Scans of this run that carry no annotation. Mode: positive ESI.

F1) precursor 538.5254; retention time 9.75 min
87.0429  13 / 99.0477  23 / 115.0755  13 / 123.0676  12 / 204.0881  18 / 249.2654  13 /
255.2704  13 / 256.2655  22 / 257.2663  13 / 264.2686  100 / 265.2699  22 / 266.2868  23 /
281.1172  15 / 282.2773  80 / 283.2675  20 / 283.2787  16 / 284.2957  27 / 292.1962  12 /
302.3026  12 / 311.0575  14 / 363.7803  12 / 419.2599  13 / 471.8326  16 / 495.2981  32 /
496.3027  32 / 497.2841  12 / 497.3373  13 / 504.5090  14

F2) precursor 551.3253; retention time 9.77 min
121.0428  5 / 142.9366  5 / 149.0586  6 / 153.0137  5 / 184.8935  7 / 205.1032  6 /
216.0960  5 / 236.2413  8 / 239.1515  6 / 252.2678  10 / 264.2679  50 / 265.1883  5 /
265.2670  11 / 282.2765  12 / 298.3514  8 / 313.1892  5 / 347.3377  6 / 349.2297  5 /
410.3975  6 / 412.3842  9 / 419.2030  5 / 440.2459  6 / 474.3101  7 / 493.2982  6 /
495.2958  5 / 496.3094  12 / 549.3632  7 / 551.3243  100

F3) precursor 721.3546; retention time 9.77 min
104.1040  4 / 125.0005  13 / 175.1435  4 / 184.0733  100 / 185.0764  6 / 186.0732  4 /
196.0025  4 / 261.8034  4 / 282.2783  4 / 291.2151  4 / 329.2450  5 / 455.2788  5 /
467.0305  5 / 483.3619  4 / 488.4097  5 / 495.3931  4 / 511.3006  5 / 551.3289  5 /
576.5027  12 / 576.5372  4 / 577.5138  11 / 578.5206  9 / 579.5503  5 / 605.5618  5 /
635.6669  6 / 664.4658  5 / 710.9714  4 / 721.3596  33

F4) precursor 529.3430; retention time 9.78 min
80.9481  9 / 137.0848  8 / 173.0454  8 / 198.1093  8 / 245.9498  10 / 249.0675  8 /
259.1087  8 / 259.2879  9 / 267.1114  8 / 288.0891  8 / 305.0902  18 / 305.1268  27 /
305.1690  8 / 361.1566  28 / 361.1928  100 / 361.2622  16 / 362.1984  15 / 377.2871  8 /
401.2355  7 / 417.2189  28 / 417.2535  19 / 418.2220  15 / 418.2543  8 / 473.3156  26 /
474.3130  10 / 474.4010  7 / 521.9136  8 / 526.9940  8

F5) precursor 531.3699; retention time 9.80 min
121.0582  12 / 182.1496  11 / 197.2514  10 / 209.1399  10 / 211.0502  10 / 237.0383  10 /
245.1401  11 / 250.1923  12 / 256.8611  9 / 267.9601  11 / 284.0848  9 / 305.1275  50 /
334.8815  9 / 345.1531  11 / 347.3490  10 / 361.0786  12 / 361.1923  100 / 361.2410  11 /
362.1963  29 / 363.2047  12 / 401.2198  25 / 413.2497  10 / 417.2539  43 / 418.2643  20 /
443.1371  10 / 457.2789  9 / 473.3166  20 / 531.3767  18

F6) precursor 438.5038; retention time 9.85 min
110.0939  13 / 115.0756  16 / 149.1315  12 / 169.0754  16 / 169.0961  12 / 184.1699  9 /
185.1315  8 / 187.2282  18 / 201.1821  10 / 242.2510  13 / 267.1245  12 / 282.2818  16 /
284.2993  10 / 285.1445  8 / 296.9352  8 / 310.3148  10 / 313.1542  12 / 345.3549  8 /
347.0452  8 / 371.1654  10 / 384.3278  14 / 394.3412  15 / 395.2970  11 / 436.3508  7 /
438.5023  100

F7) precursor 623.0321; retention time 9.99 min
138.0526  20 / 140.0851  25 / 157.1206  25 / 185.0318  22 / 197.0758  18 / 237.2774  25 /
271.1589  22 / 289.0114  28 / 290.0363  18 / 298.0293  18 / 301.2880  20 / 309.9512  21 /
334.2384  19 / 393.9714  19 / 413.9699  30 / 455.9893  39 / 475.9960  27 / 477.9836  30 /
478.9806  18 / 494.3372  20 / 540.0056  93 / 558.0164  33 / 582.9183  20 / 604.6080  19 /
619.3807  21 / 621.2070  20 / 621.4567  20 / 623.0363  100

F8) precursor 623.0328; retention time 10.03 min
104.8986  20 / 157.1205  20 / 221.1605  18 / 222.1549  20 / 282.2786  25 / 300.2914  18 /
333.9402  19 / 351.9609  20 / 358.4094  19 / 375.0360  18 / 378.8529  22 / 379.3058  21 /
393.9792  20 / 415.9759  21 / 455.9913  25 / 457.9772  19 / 477.9915  20 / 478.9846  19 /
497.2788  18 / 519.1794  18 / 540.0087  100 / 548.4323  22 / 619.3578  18 / 619.9587  27 /
620.3746  36 / 620.4438  24 / 621.3701  21 / 623.0419  84

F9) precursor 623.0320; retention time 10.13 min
98.9765  22 / 147.0149  26 / 184.0808  20 / 232.9882  20 / 245.9342  19 / 254.2804  19 /
264.2688  30 / 289.9579  19 / 352.9654  20 / 360.2176  19 / 369.3750  20 / 375.3242  23 /
376.4380  23 / 393.9689  19 / 413.9781  35 / 415.2318  18 / 442.4131  20 / 455.9858  28 /
477.9857  37 / 531.3699  19 / 540.0048  100 / 541.0117  20 / 579.3499  37 / 580.3603  24 /
582.3461  22 / 619.3442  23 / 621.4067  22 / 623.0256  90

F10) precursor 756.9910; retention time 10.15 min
87.0424  9 / 87.0559  5 / 117.0913  12 / 168.0971  4 / 180.1055  4 / 184.0744  100 /
185.0725  6 / 185.1017  4 / 186.1254  5 / 188.9565  4 / 200.1227  9 / 203.1266  12 /
215.1473  5 / 229.1465  6 / 234.1548  5 / 244.1667  5 / 258.1790  5 / 287.1781  4 /
289.2035  5 / 313.2103  6 / 452.3315  4 / 531.2326  5 / 560.9221  5 / 573.4960  4 /
614.5544  5 / 617.5004  8 / 617.5498  4 / 756.9987  7

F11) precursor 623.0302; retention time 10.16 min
109.0659  21 / 139.1101  22 / 229.0454  23 / 239.0285  22 / 264.2600  23 / 265.2530  26 /
282.2749  22 / 283.0737  22 / 328.3475  24 / 331.9545  36 / 351.9579  69 / 352.9618  27 /
393.9704  37 / 413.9860  52 / 415.9784  36 / 431.0641  24 / 475.9933  23 / 477.9884  34 /
481.4190  26 / 540.0089  100 / 540.0853  24 / 558.0201  28 / 587.3313  22 / 613.3728  25 /
619.5106  24 / 620.3640  24 / 621.3990  23 / 623.0298  45

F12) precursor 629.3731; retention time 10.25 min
128.0728  11 / 153.1246  11 / 168.1386  11 / 169.1040  12 / 190.9035  9 / 209.1055  9 /
252.2656  9 / 279.1247  13 / 283.2605  9 / 284.2660  10 / 294.9349  9 / 299.0778  12 /
301.0532  10 / 310.8300  10 / 319.0494  12 / 340.3568  10 / 353.9788  12 / 402.8941  13 /
475.2809  12 / 489.4300  9 / 515.4584  11 / 533.3154  12 / 581.3400  10 / 589.4295  9 /
594.3430  9 / 627.4879  12 / 627.5957  10 / 629.3699  100

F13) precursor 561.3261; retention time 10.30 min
71.1050  11 / 109.0786  12 / 125.0806  11 / 125.1039  10 / 163.1093  11 / 247.2395  16 /
259.1124  14 / 281.2939  31 / 282.2799  100 / 283.2901  14 / 299.3064  18 / 309.3246  26 /
310.3110  81 / 327.3348  53 / 345.1560  11 / 363.1727  12 / 375.2365  12 / 394.1602  11 /
399.2478  12 / 420.2545  14 / 464.2432  14 / 501.4118  12 / 515.3177  24 / 518.4599  11 /
558.5905  11 / 559.3802  51 / 559.5213  16 / 561.3234  37

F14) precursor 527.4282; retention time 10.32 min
81.0680  16 / 93.0885  11 / 121.1086  9 / 184.0729  14 / 190.8935  13 / 191.1738  11 /
195.1327  16 / 231.1232  15 / 250.2557  10 / 254.2456  12 / 255.1246  11 / 306.1272  12 /
344.3289  12 / 357.1573  11 / 385.9626  13 / 387.2172  11 / 415.2365  12 / 427.4240  8 /
472.3039  14 / 474.3058  14 / 480.4954  16 / 514.2585  10 / 524.3147  11 / 524.6152  11 /
525.2902  12 / 525.3575  19 / 525.3948  11 / 527.4311  100

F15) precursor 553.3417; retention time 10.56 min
177.1117  8 / 193.1219  8 / 197.1705  9 / 223.2147  12 / 227.2501  11 / 234.2676  9 /
239.2593  8 / 250.2175  8 / 264.2671  8 / 264.9070  8 / 265.2759  8 / 285.2386  9 /
290.2662  8 / 295.3105  8 / 300.3307  11 / 337.9442  9 / 365.2077  9 / 387.2328  8 /
389.7599  8 / 441.2184  10 / 483.2968  9 / 497.2782  47 / 498.2811  15 / 503.5099  9 /
550.5104  10 / 550.6282  100 / 551.2522  9 / 551.6302  57

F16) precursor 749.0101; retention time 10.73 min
92.9581  13 / 141.0748  13 / 157.1257  12 / 184.0668  12 / 206.1441  15 / 217.1699  12 /
227.1992  14 / 291.2187  14 / 322.2136  12 / 331.2430  14 / 372.2348  15 / 377.2488  15 /
389.1361  14 / 545.3129  17 / 550.5476  14 / 555.0859  15 / 594.5027  13 / 605.5478  45 /
606.5593  14 / 607.5485  14 / 709.3780  100 / 710.3723  26 / 710.4088  14 / 711.3716  25 /
712.3702  13 / 745.5757  12 / 746.5654  18 / 747.4848  19

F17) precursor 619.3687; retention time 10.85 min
99.0815  15 / 116.0716  19 / 138.9111  16 / 164.1060  16 / 175.1123  19 / 177.1092  16 /
184.0002  16 / 225.2798  16 / 242.2807  14 / 248.2469  15 / 253.1506  18 / 265.2859  15 /
266.2613  19 / 278.8260  15 / 291.9521  17 / 307.2170  20 / 309.9617  16 / 321.1479  15 /
337.9957  19 / 393.9867  15 / 395.9697  16 / 475.9956  28 / 571.4844  17 / 573.3456  20 /
601.0255  15 / 616.5863  25 / 617.3904  18 / 619.3644  100

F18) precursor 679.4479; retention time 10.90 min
122.1017  11 / 282.2722  15 / 336.2438  12 / 364.2893  12 / 385.6662  17 / 411.0227  12 /
467.3235  12 / 494.2516  16 / 495.2746  12 / 496.2561  15 / 511.2621  15 / 512.2685  12 /
538.5158  12 / 549.3120  14 / 551.3193  23 / 554.8430  12 / 605.3721  29 / 607.3770  13 /
621.4052  13 / 632.4071  20 / 661.3063  13 / 661.4364  20 / 662.4341  17 / 662.5133  17 /
675.5350  15 / 676.0123  15 / 676.4413  15 / 677.4106  100

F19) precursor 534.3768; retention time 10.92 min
99.0044  12 / 122.0600  15 / 123.1220  15 / 177.9066  11 / 179.1789  12 / 180.1007  14 /
198.9137  11 / 206.9040  13 / 237.1092  11 / 253.2679  12 / 256.2757  19 / 262.2514  13 /
264.2682  100 / 281.2952  74 / 282.2791  82 / 299.3125  31 / 316.7992  13 / 329.1666  15 /
352.3543  12 / 365.2691  33 / 398.3681  11 / 406.7852  14 / 454.9577  12 / 457.3565  12 /
487.3791  14 / 517.2525  11 / 532.3736  16 / 534.3711  13

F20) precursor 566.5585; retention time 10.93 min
91.8747  8 / 134.1015  10 / 152.1106  9 / 173.0169  8 / 183.1036  8 / 225.1457  9 /
237.2430  8 / 249.7182  8 / 252.2684  25 / 264.2689  100 / 265.2704  30 / 265.3087  9 /
281.2971  28 / 282.2322  8 / 282.2792  72 / 283.2831  26 / 299.3044  20 / 309.2903  8 /
309.3299  11 / 310.3127  94 / 311.3149  19 / 328.3432  10 / 353.2166  8 / 377.2147  8 /
400.9856  8 / 421.9843  8 / 497.2742  10 / 540.2473  8

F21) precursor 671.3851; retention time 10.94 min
87.0454  13 / 98.9827  8 / 131.0710  12 / 175.1334  18 / 184.0759  10 / 283.2617  16 /
284.2361  10 / 311.2932  21 / 313.2709  9 / 325.2184  9 / 331.1820  10 / 336.2440  10 /
346.2095  9 / 385.1239  10 / 409.1229  12 / 467.0316  13 / 479.0897  12 / 480.9886  15 /
557.3277  9 / 598.4458  9 / 605.4933  10 / 616.5616  23 / 629.2794  10 / 668.3079  9 /
668.5786  9 / 669.4081  13 / 669.6378  11 / 671.3810  100

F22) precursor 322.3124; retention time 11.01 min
97.0539  24 / 98.0572  11 / 110.0649  12 / 111.0640  13 / 115.9624  9 / 165.1287  7 /
172.0377  11 / 184.8884  5 / 200.0955  12 / 208.1638  20 / 224.2070  7 / 240.1243  9 /
268.2631  9 / 279.2776  5 / 282.3155  8 / 322.3106  100

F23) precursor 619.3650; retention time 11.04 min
122.0399  30 / 133.0902  40 / 185.9464  42 / 188.1077  38 / 192.9422  42 / 200.0670  51 /
273.2441  31 / 295.2111  45 / 309.3245  43 / 338.3277  46 / 349.9618  37 / 366.2071  34 /
378.0133  46 / 445.4161  34 / 476.0006  33 / 477.9709  31 / 497.2735  42 / 503.4469  35 /
526.8022  31 / 539.9984  86 / 557.4717  31 / 559.4964  31 / 573.3565  53 / 592.4053  40 /
598.5464  38 / 616.5642  48 / 617.5587  55 / 619.3671  100

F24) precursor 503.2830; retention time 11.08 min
133.0619  20 / 136.0608  14 / 161.1373  15 / 184.9044  12 / 226.1276  18 / 246.1494  12 /
262.2218  12 / 329.1369  11 / 330.0643  9 / 334.9541  11 / 353.2310  9 / 371.3491  10 /
375.2127  12 / 389.3516  15 / 399.2332  24 / 399.2987  14 / 400.2367  10 / 420.1641  11 /
437.2481  14 / 447.2851  9 / 456.3144  9 / 457.2235  11 / 457.2737  35 / 457.4913  13 /
458.2825  23 / 501.2773  9 / 501.3797  17 / 503.2812  100

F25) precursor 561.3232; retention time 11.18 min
210.1152  16 / 241.0394  12 / 263.0752  14 / 264.9485  11 / 281.2936  15 / 282.2787  29 /
299.3132  13 / 302.2125  11 / 309.3227  17 / 310.3078  24 / 310.3354  13 / 327.3501  16 /
384.2882  15 / 423.2782  14 / 457.2734  16 / 469.3224  12 / 503.4509  15 / 515.3167  15 /
515.4617  13 / 516.3331  13 / 541.4587  15 / 546.5241  14 / 558.4103  13 / 558.4704  13 /
558.5700  13 / 559.3784  50 / 559.5171  69 / 561.3273  100

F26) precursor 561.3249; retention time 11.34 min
80.9446  8 / 115.9624  10 / 124.0710  11 / 130.0465  11 / 158.9647  9 / 178.0973  9 /
178.1265  10 / 242.1121  8 / 260.0923  12 / 262.0901  9 / 264.2634  9 / 264.3024  11 /
282.1918  8 / 282.2826  30 / 300.7980  8 / 330.8401  13 / 331.2793  9 / 338.3428  11 /
365.2686  9 / 445.2658  8 / 459.2794  9 / 513.3731  12 / 515.3211  33 / 516.3223  9 /
558.5385  10 / 559.3809  44 / 559.5178  64 / 561.3253  100

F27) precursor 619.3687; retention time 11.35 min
121.0999  22 / 133.0698  20 / 143.9820  18 / 145.1028  18 / 159.1227  18 / 249.2469  19 /
255.1533  18 / 262.2559  21 / 264.2669  20 / 274.9427  20 / 277.1125  22 / 296.2579  19 /
354.9369  20 / 371.9589  20 / 455.9922  21 / 484.8628  20 / 490.3012  21 / 539.9969  18 /
558.0197  22 / 574.3588  31 / 575.5361  18 / 575.6520  19 / 616.5768  22 / 617.3964  25 /
617.4854  30 / 617.5832  30 / 617.6396  18 / 619.3670  100

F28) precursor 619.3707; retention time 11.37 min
106.0542  15 / 150.9432  12 / 176.0710  16 / 188.9076  15 / 237.0599  11 / 237.2497  12 /
262.2562  26 / 263.0145  14 / 264.2733  27 / 268.9863  11 / 278.1393  16 / 278.2453  15 /
280.2596  17 / 362.3794  11 / 370.9704  13 / 393.9734  13 / 445.2867  11 / 475.9836  12 /
490.1427  15 / 490.2987  11 / 515.3140  21 / 540.0067  15 / 560.5208  12 / 571.4991  15 /
573.3635  23 / 580.0179  12 / 615.5687  13 / 619.3684  100

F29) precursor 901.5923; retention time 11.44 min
81.0313  19 / 87.0444  100 / 101.0945  26 / 117.0929  33 / 157.1002  19 / 171.1050  16 /
175.1331  15 / 200.1198  55 / 203.1290  48 / 229.1451  49 / 230.1496  16 / 233.1750  49 /
235.1650  26 / 244.1665  16 / 253.1751  16 / 258.1640  38 / 261.1654  22 / 262.1746  25 /
287.6860  16 / 316.1999  17 / 319.2159  23 / 320.2463  16 / 417.2552  16 / 647.4023  16 /
780.5477  22 / 899.1348  17 / 899.6202  28 / 901.5959  66

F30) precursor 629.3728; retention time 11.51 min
80.9554  20 / 84.0445  15 / 111.1143  13 / 157.0907  13 / 184.8993  11 / 254.2937  11 /
278.0367  12 / 278.7365  13 / 299.0631  12 / 299.3038  11 / 313.2074  12 / 313.2672  11 /
335.2640  11 / 371.2387  11 / 373.2368  12 / 389.2777  14 / 445.2744  13 / 475.0342  16 /
503.4078  12 / 514.2590  11 / 553.3409  14 / 614.3886  14 / 626.3482  12 / 627.3454  13 /
627.3906  13 / 627.5310  12 / 627.6097  12 / 629.3719  100

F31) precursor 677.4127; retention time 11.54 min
87.0431  14 / 117.0911  12 / 157.1156  12 / 169.1584  11 / 190.0460  10 / 209.0826  19 /
219.0255  17 / 230.2478  15 / 255.2201  14 / 265.2729  10 / 303.2267  12 / 305.2516  13 /
321.1622  13 / 403.1857  11 / 421.3717  10 / 440.2050  11 / 518.2471  11 / 551.4534  13 /
577.5076  14 / 585.5320  11 / 617.5115  11 / 621.5984  15 / 632.4196  11 / 641.4900  14 /
661.4545  15 / 675.4180  10 / 675.5182  11 / 677.4065  100

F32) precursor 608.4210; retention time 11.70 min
87.0431  4 / 98.1006  3 / 151.1143  2 / 152.1179  2 / 185.8845  2 / 245.1187  2 /
251.2345  3 / 256.1706  2 / 264.2746  3 / 282.2655  2 / 283.2917  3 / 284.8261  2 /
304.9843  3 / 307.1091  3 / 359.2118  2 / 381.0114  2 / 411.2807  2 / 471.3717  2 /
475.2812  2 / 493.2329  2 / 539.2865  3 / 562.3695  2 / 566.4308  2 / 588.8848  2 /
589.4783  2 / 606.3272  2 / 606.8145  2 / 608.4212  100

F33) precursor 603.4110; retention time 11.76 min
87.0451  20 / 95.0824  15 / 149.0179  15 / 179.1790  14 / 190.1367  19 / 207.1366  20 /
223.1371  30 / 231.0119  16 / 280.6917  16 / 281.2048  16 / 282.2826  15 / 283.2620  13 /
312.1603  16 / 318.9933  13 / 371.1741  17 / 418.2403  16 / 473.3077  24 / 474.3170  25 /
475.3074  22 / 511.2169  15 / 523.2695  16 / 530.3842  25 / 537.2533  14 / 544.0524  14 /
561.0228  14 / 586.4332  13 / 601.5508  15 / 603.4114  100

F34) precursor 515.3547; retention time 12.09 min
101.0721  23 / 129.9876  15 / 184.8884  14 / 228.1021  15 / 255.2327  15 / 258.1436  12 /
269.2538  15 / 283.2670  24 / 284.2670  18 / 285.2724  11 / 285.2959  11 / 285.3295  11 /
293.0128  11 / 318.8020  16 / 318.9927  13 / 325.8315  15 / 343.8203  13 / 348.1649  20 /
367.7995  18 / 369.2229  21 / 399.2397  16 / 473.1729  13 / 473.2680  20 / 512.5083  19 /
512.5608  13 / 513.3257  11 / 513.4993  11 / 515.3525  100

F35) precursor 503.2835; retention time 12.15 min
104.0151  18 / 105.0659  11 / 116.0568  19 / 134.0188  14 / 135.8615  14 / 183.0555  13 /
186.8916  18 / 239.1628  18 / 260.8114  16 / 270.3121  12 / 295.9400  18 / 298.9192  21 /
331.2112  21 / 335.0571  16 / 339.0840  16 / 353.2282  11 / 360.0868  11 / 367.3314  15 /
368.3340  10 / 413.1135  23 / 433.1813  15 / 437.1871  16 / 440.0139  16 / 457.2784  12 /
474.1904  11 / 501.2878  12 / 501.3401  18 / 503.2810  100

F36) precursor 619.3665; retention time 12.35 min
162.9979  11 / 269.3065  11 / 273.1006  12 / 274.9400  8 / 281.1449  8 / 288.9544  12 /
301.0021  9 / 309.2836  8 / 347.2463  8 / 365.1440  8 / 388.3141  12 / 415.9669  8 /
445.2793  8 / 469.3246  10 / 477.9749  10 / 487.0417  10 / 487.3225  9 / 497.3745  7 /
519.0040  8 / 540.0190  12 / 573.3648  9 / 574.3791  8 / 575.3514  8 / 580.0192  8 /
615.3705  9 / 617.4137  17 / 617.6755  8 / 619.3663  100

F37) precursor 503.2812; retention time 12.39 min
82.9417  10 / 216.9321  9 / 227.0967  10 / 252.8683  13 / 267.1953  11 / 272.0457  7 /
275.0473  9 / 287.0772  8 / 297.2943  8 / 353.2375  11 / 387.1965  15 / 400.2558  7 /
437.2430  6 / 439.3155  6 / 440.8668  9 / 455.2992  8 / 457.2800  26 / 458.2901  10 /
459.2956  12 / 461.0390  10 / 496.7691  8 / 500.4844  6 / 501.3314  8 / 501.3731  11 /
501.5078  5 / 503.2788  100

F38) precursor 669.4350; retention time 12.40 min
198.9688  10 / 210.8909  14 / 216.9247  15 / 222.9667  14 / 243.0866  11 / 245.0866  12 /
264.2663  14 / 293.9823  17 / 311.2884  8 / 312.2957  10 / 327.2312  15 / 336.9902  9 /
343.7749  14 / 389.2332  9 / 416.9707  10 / 417.2427  13 / 422.3991  9 / 511.3716  9 /
535.3401  14 / 583.4682  11 / 586.9835  12 / 599.9565  12 / 606.3372  9 / 651.6422  9 /
666.0664  15 / 666.6411  9 / 667.4009  11 / 669.4347  100

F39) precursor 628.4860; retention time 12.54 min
99.1187  15 / 148.9516  14 / 153.0577  13 / 217.1049  13 / 226.9529  11 / 233.1820  15 /
269.2463  13 / 281.1034  13 / 307.2682  13 / 371.1109  13 / 373.0319  12 / 377.2208  11 /
413.1033  12 / 420.0043  10 / 447.2254  10 / 468.4397  13 / 480.0497  13 / 493.0015  10 /
555.5107  15 / 559.1288  13 / 560.4990  100 / 560.6097  18 / 561.5044  64 / 561.5663  10 /
562.5120  24 / 571.3073  11 / 625.3187  14 / 625.5076  13

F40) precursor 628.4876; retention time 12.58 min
207.0407  5 / 216.9149  4 / 231.0624  4 / 242.2818  4 / 247.1358  6 / 257.2306  4 /
286.9935  4 / 305.2579  5 / 314.2806  5 / 345.2919  3 / 448.9977  4 / 449.2884  5 /
469.4133  4 / 518.3502  4 / 527.3453  4 / 530.0557  4 / 543.4850  4 / 559.0639  4 /
560.4995  100 / 561.5057  23 / 562.5106  15 / 564.6758  4 / 567.3099  3 / 575.4971  4 /
587.3812  4 / 590.3508  3 / 625.3644  4 / 626.5332  3

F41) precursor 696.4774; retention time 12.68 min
111.1208  19 / 117.0935  17 / 148.9549  19 / 200.1297  21 / 226.9527  15 / 253.0721  17 /
258.1570  22 / 271.1169  21 / 308.1940  17 / 341.1907  17 / 394.9428  17 / 403.2863  16 /
436.7635  15 / 493.9052  17 / 515.3308  23 / 538.5814  16 / 558.7090  22 / 560.5021  100 /
561.1880  21 / 561.5035  27 / 562.5136  23 / 567.3359  16 / 576.4631  17 / 600.9830  19 /
635.3085  16 / 639.3383  15 / 693.5276  16 / 694.6694  17

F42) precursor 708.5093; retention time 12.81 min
175.0279  11 / 184.0781  9 / 234.2432  8 / 288.2478  10 / 407.9891  8 / 429.9508  9 /
457.2110  11 / 495.2636  52 / 495.3400  8 / 496.2689  14 / 497.2674  11 / 523.2317  9 /
551.3329  56 / 552.3301  32 / 553.3327  16 / 566.4821  8 / 591.4965  8 / 607.3905  100 /
607.4990  9 / 608.3976  22 / 609.3914  15 / 609.4509  10 / 640.4877  13 / 661.8014  8 /
663.4508  57 / 664.4575  26 / 665.4577  14 / 667.4796  10

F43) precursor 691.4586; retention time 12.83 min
95.0860  14 / 155.0145  11 / 164.0065  10 / 175.1331  7 / 182.8962  10 / 183.2054  9 /
191.8835  8 / 258.2264  9 / 277.1057  8 / 284.9231  8 / 366.3705  8 / 466.5470  11 /
538.5822  16 / 551.3267  11 / 562.4913  8 / 593.4658  11 / 607.4013  9 / 626.9866  9 /
647.3832  8 / 674.5702  8 / 675.1437  13 / 686.4315  9 / 687.3150  13 / 687.4385  62 /
688.4475  100 / 689.4417  26 / 689.5171  12 / 691.4561  23

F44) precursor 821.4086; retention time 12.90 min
102.0314  7 / 156.1176  6 / 156.1345  6 / 157.1327  5 / 158.1185  7 / 158.1535  5 /
158.1922  5 / 159.0898  6 / 159.1249  10 / 199.0028  7 / 283.2676  7 / 287.1786  5 /
397.2356  5 / 447.3017  6 / 607.8368  5 / 685.4327  100 / 685.5073  10 / 685.5619  6 /
686.4332  22 / 686.5821  5 / 686.6136  5 / 686.9091  6 / 687.4309  13 / 693.6293  5 /
695.4315  7 / 729.3749  5 / 755.5407  5 / 817.4647  6

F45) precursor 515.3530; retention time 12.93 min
115.9641  14 / 198.8622  10 / 206.0404  13 / 214.0723  10 / 259.8445  8 / 275.7762  11 /
283.2671  14 / 289.0001  12 / 295.0363  14 / 318.7874  10 / 363.7833  10 / 411.2507  16 /
426.7960  9 / 449.0009  6 / 469.3028  8 / 471.4387  12 / 471.8056  14 / 473.2791  9 /
481.9371  10 / 508.3282  10 / 512.4986  15 / 513.5122  5 / 515.3569  100

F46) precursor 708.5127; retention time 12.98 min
184.0726  4 / 226.9538  6 / 383.1363  4 / 439.2055  5 / 439.2755  5 / 471.8940  4 /
495.2172  6 / 495.2674  45 / 496.2716  20 / 496.3724  5 / 497.2696  6 / 551.0522  7 /
551.3270  100 / 552.3324  46 / 553.3356  8 / 553.3784  5 / 565.9106  4 / 607.0103  4 /
607.3908  81 / 608.3915  31 / 609.3983  8 / 609.4923  4 / 610.3964  6 / 652.5229  5 /
663.4528  80 / 664.4576  30 / 665.4662  5 / 687.4706  6

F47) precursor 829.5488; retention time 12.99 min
124.0877  10 / 130.8662  13 / 147.1044  9 / 162.1005  10 / 164.0793  12 / 164.1493  9 /
165.1268  14 / 166.0650  9 / 166.0979  100 / 167.0945  12 / 211.2036  9 / 252.2674  12 /
269.2474  10 / 280.2519  9 / 282.2748  18 / 283.2884  11 / 355.0720  10 / 416.8993  9 /
497.2585  10 / 509.4559  9 / 630.6189  11 / 685.4412  9 / 686.4450  12 / 701.4044  11 /
760.4914  10 / 762.4923  11 / 827.6376  10 / 827.7691  10

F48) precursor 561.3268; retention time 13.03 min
123.9537  11 / 125.1072  16 / 186.9918  9 / 234.9345  11 / 240.2413  8 / 241.1109  9 /
258.1052  12 / 282.2787  9 / 330.8416  12 / 341.1825  8 / 350.1111  7 / 445.3203  7 /
457.2751  7 / 501.9813  9 / 503.2782  11 / 513.3577  7 / 513.4382  10 / 514.4706  8 /
515.3121  16 / 515.4178  12 / 516.3348  11 / 541.5273  10 / 544.4362  7 / 559.3787  100 /
559.4716  9 / 559.5168  42 / 559.5752  11 / 561.3272  37

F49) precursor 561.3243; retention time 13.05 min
80.9500  14 / 114.0119  14 / 115.0776  14 / 185.8925  11 / 257.0970  13 / 258.1116  13 /
266.8518  11 / 310.2975  13 / 361.1430  11 / 384.2812  13 / 389.2539  15 / 399.2316  14 /
445.2279  13 / 457.2730  12 / 464.2343  15 / 473.2635  16 / 494.9867  11 / 498.5178  11 /
512.8081  12 / 515.3236  15 / 516.3123  25 / 558.4503  12 / 558.5685  12 / 559.3091  12 /
559.3824  74 / 559.4548  13 / 559.5151  37 / 561.3291  100

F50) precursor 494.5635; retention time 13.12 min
158.9594  13 / 180.8799  10 / 184.8961  14 / 185.8921  11 / 216.9295  11 / 216.9529  9 /
234.9035  9 / 242.9846  10 / 243.1736  9 / 252.8812  10 / 268.9988  9 / 280.8671  9 /
292.0193  10 / 316.7975  9 / 319.7949  12 / 337.8158  11 / 340.1472  12 / 343.8195  9 /
357.2055  10 / 381.3131  13 / 406.7929  10 / 442.8113  11 / 453.7842  10 / 469.7749  10 /
471.8021  9 / 492.4099  11 / 492.5404  14 / 494.5657  100

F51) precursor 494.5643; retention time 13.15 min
90.9754  10 / 107.9664  8 / 121.0975  9 / 138.9062  8 / 159.0046  11 / 164.9216  8 /
208.9443  8 / 212.2415  11 / 222.2583  9 / 242.2478  8 / 262.8605  9 / 310.1256  8 /
316.8231  11 / 324.1681  9 / 327.7570  8 / 336.8206  10 / 362.3751  9 / 363.7940  9 /
371.1707  10 / 380.7972  8 / 424.8169  16 / 431.9850  10 / 471.7851  8 / 489.8297  8 /
491.2825  8 / 492.4630  8 / 492.5528  13 / 494.5663  100

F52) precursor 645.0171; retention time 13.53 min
65.0349  40 / 182.9499  47 / 208.1148  48 / 224.9335  56 / 236.1332  62 / 277.3207  60 /
392.8937  44 / 403.7240  100 / 441.4564  57 / 450.7940  51 / 460.7199  58 / 466.1375  66 /
482.4447  57 / 504.4512  64 / 511.8493  59 / 513.7579  56 / 514.7271  45 / 516.5687  77 /
518.7804  50 / 524.7303  50 / 531.3015  53 / 539.3086  51 / 541.9570  45 / 550.7806  59 /
567.2676  60 / 582.7206  45 / 595.3606  55 / 611.0367  46

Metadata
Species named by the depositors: Homo sapiens
Acquired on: maXis
Preparation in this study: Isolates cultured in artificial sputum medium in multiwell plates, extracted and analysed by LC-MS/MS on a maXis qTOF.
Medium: artificial sputum medium
Material: culture
Data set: CF Strains ASM Media
